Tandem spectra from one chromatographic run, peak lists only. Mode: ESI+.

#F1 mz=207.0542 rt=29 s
mz,intensity
84.9600,25
104.9580,8
122.9717,4
138.9629,26
140.9791,6
156.9733,43
158.9922,4
162.9745,4
166.9590,7
174.9509,5
174.9846,100
176.9808,16
184.9699,48

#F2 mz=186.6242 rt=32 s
mz,intensity
84.9600,29
96.9938,9
115.9699,13
120.9530,19
124.9744,24
133.9799,73
134.9424,12
138.9639,21
142.9844,75
143.9856,12
156.9733,53
163.9647,9
174.9846,100
184.9677,25

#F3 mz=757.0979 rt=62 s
mz,intensity
136.0753,15
644.0118,100
645.0096,14
646.0132,3

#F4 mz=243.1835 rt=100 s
mz,intensity
81.0701,18
82.0731,3
84.0808,17
85.0664,3
95.0857,6
101.0228,3
102.0914,100
103.0956,5
123.1167,41
124.1207,3
128.1059,15
184.1677,5
234.9515,6
239.9349,4

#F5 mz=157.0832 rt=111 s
mz,intensity
78.9863,8
78.9993,12
97.0065,13
106.9912,19
115.9668,14
116.9746,7
124.9747,21
125.0020,22
133.9797,73
134.9416,15
138.9641,9
142.9843,100
143.9843,15
152.9505,8

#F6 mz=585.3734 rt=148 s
mz,intensity
123.1184,9
184.1677,33
202.1078,100
228.1217,7
245.1503,5
284.1847,16
285.1844,8
302.1953,15
385.2744,9
445.2549,10
470.7956,5
485.2869,23
558.0162,14
585.3760,94

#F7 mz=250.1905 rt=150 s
mz,intensity
81.0698,10
102.0918,16
116.1077,19
117.1121,4
123.1173,11
164.9223,3
172.9650,3
184.9702,3
191.9436,4
198.9317,15
200.9449,7
216.9404,22
234.9508,100
235.9455,4

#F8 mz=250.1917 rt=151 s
mz,intensity
81.0702,7
84.0818,5
95.0842,8
102.0914,31
116.1059,26
123.1164,28
142.1208,5
174.9863,5
191.9411,12
198.9301,18
200.9441,14
216.9407,29
230.9314,7
234.9510,100

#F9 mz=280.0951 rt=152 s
mz,intensity
92.0497,32
93.0554,4
108.0444,54
109.0476,5
110.0600,4
122.0710,7
124.0869,100
125.0890,9
156.0116,58
186.0334,23
204.0440,65
205.0468,7
213.1137,19
280.0937,4

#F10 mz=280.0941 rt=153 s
mz,intensity
92.0496,35
93.0542,4
95.0606,5
108.0443,58
109.0475,4
110.0600,4
122.0714,8
124.0869,100
125.0896,9
156.0116,50
186.0334,21
204.0439,58
205.0460,5
213.1135,19

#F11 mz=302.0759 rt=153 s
mz,intensity
108.0436,23
134.9400,16
145.0613,64
146.0687,25
156.0132,23
194.9091,20
208.0169,23
212.9184,58
213.9190,20
226.0245,44
230.9307,50
248.9418,46
266.9535,30
302.0768,100

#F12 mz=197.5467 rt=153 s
mz,intensity
92.0494,30
93.0570,24
107.0605,17
108.0451,36
138.9638,15
154.0593,15
156.0111,23
156.9722,28
158.9721,13
162.0334,19
174.9804,61
176.9809,35
180.0449,100
182.0232,20

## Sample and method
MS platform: impact
Sample: method: C18 reverse phase, positive ESI, Bruker Maxis Impact; run type: blank
Dataset: SEED Grants - - Fecal
